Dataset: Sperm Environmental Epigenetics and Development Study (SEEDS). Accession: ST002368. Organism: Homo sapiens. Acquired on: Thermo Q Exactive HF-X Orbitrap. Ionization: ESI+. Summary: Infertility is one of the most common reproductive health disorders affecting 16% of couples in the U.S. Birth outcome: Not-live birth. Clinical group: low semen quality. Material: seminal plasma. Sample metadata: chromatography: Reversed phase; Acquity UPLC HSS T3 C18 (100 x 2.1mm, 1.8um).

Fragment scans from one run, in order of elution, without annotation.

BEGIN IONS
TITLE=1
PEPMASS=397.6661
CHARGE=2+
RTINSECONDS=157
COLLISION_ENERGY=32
147.0767 100
157.1087 93
70.0652 70
223.1079 43
130.0501 40
112.0869 34
379.1758 29
110.0716 26
140.0826 23
380.1628 18
268.1408 18
84.0443 17
362.1463 17
338.1344 14
END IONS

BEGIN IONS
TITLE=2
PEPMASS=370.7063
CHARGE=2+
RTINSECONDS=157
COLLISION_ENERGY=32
370.7065 100
110.0714 99
86.0966 39
129.1026 27
266.1226 26
314.1633 24
155.0937 18
249.0976 15
87.0552 15
84.0806 13
305.6531 12
362.1935 10
305.1524 10
132.1013 10
END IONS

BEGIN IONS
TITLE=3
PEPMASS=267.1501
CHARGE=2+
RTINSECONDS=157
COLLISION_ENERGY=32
136.0619 100
153.0408 16
129.1022 9
244.1283 5
110.0715 5
84.0445 5
END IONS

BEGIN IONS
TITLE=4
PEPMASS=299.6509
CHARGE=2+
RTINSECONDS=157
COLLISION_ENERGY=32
130.0501 100
110.0715 93
84.0445 88
281.0513 64
251.1504 46
223.1556 45
102.0551 36
147.0768 25
282.1316 21
199.0712 21
282.0515 20
283.0442 19
178.1340 16
365.1925 16
END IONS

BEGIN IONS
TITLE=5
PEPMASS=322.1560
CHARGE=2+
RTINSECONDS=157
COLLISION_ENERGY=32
183.1129 100
84.0445 72
102.0550 58
367.2087 37
72.0809 32
130.0501 30
496.2517 29
397.1831 29
468.2563 23
70.0652 21
112.0870 19
157.1086 19
148.0607 18
211.1081 13
END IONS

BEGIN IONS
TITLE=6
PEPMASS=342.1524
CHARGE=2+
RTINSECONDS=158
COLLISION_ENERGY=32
661.3158 100
342.1527 70
183.1131 35
201.1237 35
662.3186 26
532.2666 24
84.0443 21
72.0808 19
70.0652 19
110.0715 18
112.0875 18
115.0866 17
416.1797 13
241.1308 12
END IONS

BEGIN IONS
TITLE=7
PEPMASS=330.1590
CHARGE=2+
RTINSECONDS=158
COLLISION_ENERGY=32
308.1638 100
183.1130 61
84.0443 47
102.0550 42
496.2515 28
308.6658 26
367.2093 24
397.1839 22
70.0651 22
72.0808 18
130.0500 17
112.0870 17
175.1191 16
230.6347 16
END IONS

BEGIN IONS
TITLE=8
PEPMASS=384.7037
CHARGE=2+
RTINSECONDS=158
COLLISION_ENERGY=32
110.0714 100
384.7036 76
147.0767 33
130.0498 26
86.0964 22
129.1020 21
84.0811 17
84.0447 16
155.0928 14
266.1224 12
249.0963 7
70.0656 6
101.0709 6
367.1829 5
END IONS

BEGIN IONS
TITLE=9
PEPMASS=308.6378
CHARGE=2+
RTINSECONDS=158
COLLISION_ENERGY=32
291.1586 100
70.0653 83
130.0865 79
84.0809 63
116.0707 48
225.1246 44
210.1127 34
70.0290 22
128.0709 21
273.1472 20
251.5979 19
387.1592 18
213.1252 18
502.1939 17
END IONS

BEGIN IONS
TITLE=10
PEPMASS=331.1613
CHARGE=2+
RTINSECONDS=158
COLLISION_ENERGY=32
183.1130 100
84.0444 72
102.0551 67
367.2091 31
72.0809 29
496.2497 29
397.1828 28
130.0501 28
468.2585 20
70.0654 19
433.2009 19
148.0614 19
112.0869 18
157.1091 18
END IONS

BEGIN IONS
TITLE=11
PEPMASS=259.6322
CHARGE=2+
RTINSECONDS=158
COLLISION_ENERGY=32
304.1616 100
187.1079 85
85.0287 67
72.0813 37
286.1508 33
88.0393 30
127.0865 30
70.0655 25
152.0721 21
130.0507 21
147.1138 18
84.0449 18
112.0877 18
403.2308 17
END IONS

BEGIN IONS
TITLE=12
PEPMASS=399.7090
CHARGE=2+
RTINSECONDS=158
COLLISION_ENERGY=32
110.0714 100
399.7088 99
195.0857 28
129.1024 27
147.0765 23
130.0499 21
84.0808 16
84.0446 15
216.1334 11
290.1611 10
102.0547 8
167.0930 7
391.1958 6
377.1934 5
END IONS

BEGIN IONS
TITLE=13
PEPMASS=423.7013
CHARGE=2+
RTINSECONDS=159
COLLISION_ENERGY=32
159.0766 100
129.1024 93
141.0661 73
187.0715 65
262.1397 41
102.0551 40
84.0809 37
240.1341 34
84.0445 33
87.0554 26
239.1506 26
373.1732 24
72.0809 24
172.0717 24
END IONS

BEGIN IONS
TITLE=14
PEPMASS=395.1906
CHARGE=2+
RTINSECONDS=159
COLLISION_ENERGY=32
129.1024 100
84.0445 59
337.1510 52
84.0809 39
120.0809 36
373.1725 35
262.1398 35
240.1341 34
72.0809 33
110.0717 26
102.0553 24
390.1987 21
226.0764 20
355.1590 19
END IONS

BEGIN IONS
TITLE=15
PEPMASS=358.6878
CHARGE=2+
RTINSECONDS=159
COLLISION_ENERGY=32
336.6745 100
84.0446 37
337.1761 31
358.6892 30
110.0717 30
102.0551 18
230.6343 16
185.0923 16
175.1193 15
84.0807 15
70.0653 15
166.1125 11
129.1018 10
112.0877 9
END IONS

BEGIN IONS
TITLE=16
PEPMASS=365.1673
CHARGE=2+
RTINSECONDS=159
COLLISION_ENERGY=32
70.0653 100
116.0707 66
87.0553 43
110.0714 35
501.2387 22
88.0392 20
348.1399 17
70.0288 17
386.2122 15
98.0239 11
615.2567 10
84.0809 9
129.1386 9
184.0717 9
END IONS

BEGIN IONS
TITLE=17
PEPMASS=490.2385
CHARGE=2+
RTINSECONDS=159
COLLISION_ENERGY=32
193.0825 100
84.0445 84
129.1021 82
119.0816 81
84.0809 75
106.0500 68
72.0808 66
230.1138 65
74.0602 64
110.0721 59
326.1207 52
101.0710 50
175.0723 36
216.0988 31
END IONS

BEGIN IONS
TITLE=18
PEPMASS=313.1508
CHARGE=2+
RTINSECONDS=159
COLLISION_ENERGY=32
183.1131 100
299.0615 100
84.0444 57
72.0809 37
397.1842 35
91.0540 27
281.0529 23
157.1085 22
129.1015 20
70.0651 19
237.0852 17
415.1927 16
110.0718 16
84.0807 16
END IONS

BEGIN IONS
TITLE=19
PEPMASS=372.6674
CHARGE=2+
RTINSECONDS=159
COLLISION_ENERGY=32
129.1025 100
70.0653 45
110.0717 40
116.0706 34
240.1344 32
84.0809 31
239.1506 24
87.0557 17
120.0803 14
88.0392 14
83.0605 13
84.0447 13
501.2409 13
355.6415 11
END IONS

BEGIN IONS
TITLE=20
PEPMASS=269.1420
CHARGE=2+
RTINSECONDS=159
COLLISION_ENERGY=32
136.0607 100
137.0647 94
182.0811 42
110.0714 17
156.0771 15
261.1577 13
165.0543 13
84.0809 11
223.1087 11
230.1389 11
129.1020 10
60.0445 9
86.0964 9
198.1132 7
END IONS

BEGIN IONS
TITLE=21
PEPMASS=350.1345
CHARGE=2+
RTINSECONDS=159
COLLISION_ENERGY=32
84.0444 100
110.0719 90
129.1028 40
84.0807 39
102.0552 27
195.0813 24
221.0946 19
283.1269 17
203.1026 16
130.0502 16
74.0604 15
335.8180 12
101.0716 12
56.0499 10
END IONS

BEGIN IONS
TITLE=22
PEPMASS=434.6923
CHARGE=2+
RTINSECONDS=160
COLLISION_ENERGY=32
434.6928 100
159.0768 20
141.0660 17
129.1026 13
187.0715 12
84.0809 10
102.0553 9
549.2808 8
84.0445 8
426.1816 7
682.3190 6
377.1800 6
124.0401 5
134.0446 5
END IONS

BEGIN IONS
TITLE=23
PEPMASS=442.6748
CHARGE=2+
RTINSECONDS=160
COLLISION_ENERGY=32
442.6749 100
376.1561 41
385.1610 18
376.6536 16
283.1243 15
84.0807 10
110.0714 10
434.1644 9
274.6090 8
358.6386 7
320.6222 7
349.6382 7
433.6731 6
283.6209 6
END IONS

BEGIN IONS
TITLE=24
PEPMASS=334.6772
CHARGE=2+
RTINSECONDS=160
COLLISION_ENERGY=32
110.0715 100
334.6772 91
156.0770 61
255.1086 21
513.2783 17
272.1350 17
84.0446 14
277.1641 12
326.1646 9
86.0965 8
514.2728 7
485.2764 7
385.2196 7
88.0391 6
END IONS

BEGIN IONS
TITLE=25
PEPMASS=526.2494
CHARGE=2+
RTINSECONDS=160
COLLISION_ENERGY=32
526.2486 100
110.0714 73
503.7245 43
129.1024 18
84.0807 15
84.0445 13
431.2724 12
504.2231 12
209.1391 11
101.0710 9
159.0761 8
568.3245 7
227.0656 7
517.7362 7
END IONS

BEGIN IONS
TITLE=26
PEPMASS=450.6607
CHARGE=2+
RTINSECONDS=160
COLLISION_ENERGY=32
450.6621 100
84.0809 53
129.1022 42
384.1426 37
110.0716 33
441.6571 28
84.0445 26
442.1534 22
433.1461 21
159.0768 21
187.0712 21
273.5891 16
393.1531 15
102.0549 14
END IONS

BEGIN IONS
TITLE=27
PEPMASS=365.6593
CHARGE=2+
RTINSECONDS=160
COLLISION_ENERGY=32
70.0653 100
116.0707 71
70.0289 32
87.0554 32
501.2404 22
88.0393 18
185.0561 14
615.2687 10
386.2122 9
112.0867 9
616.2526 9
84.0806 9
348.1538 8
110.0722 8
END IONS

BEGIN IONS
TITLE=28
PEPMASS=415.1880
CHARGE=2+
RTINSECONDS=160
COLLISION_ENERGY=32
129.1023 100
84.0444 70
110.0713 64
159.0764 58
84.0808 47
141.0661 43
187.0712 37
102.0552 36
130.0500 30
262.1436 30
240.1341 29
101.0712 29
72.0809 26
415.1882 26
END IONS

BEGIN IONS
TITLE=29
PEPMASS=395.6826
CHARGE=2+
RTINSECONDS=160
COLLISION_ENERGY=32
129.1024 100
84.0445 57
337.1513 49
373.1739 40
72.0809 39
84.0809 37
240.1347 33
262.1398 31
102.0550 22
355.1615 21
390.1979 19
239.1503 19
372.1879 19
101.0712 18
END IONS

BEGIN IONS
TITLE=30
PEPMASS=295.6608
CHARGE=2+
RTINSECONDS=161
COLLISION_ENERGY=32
277.1479 100
262.0713 95
216.0655 81
237.0867 65
279.0972 61
165.0547 58
259.1369 45
182.0817 45
136.0758 40
85.0395 39
87.0554 39
231.1428 38
250.1184 23
261.0874 22
END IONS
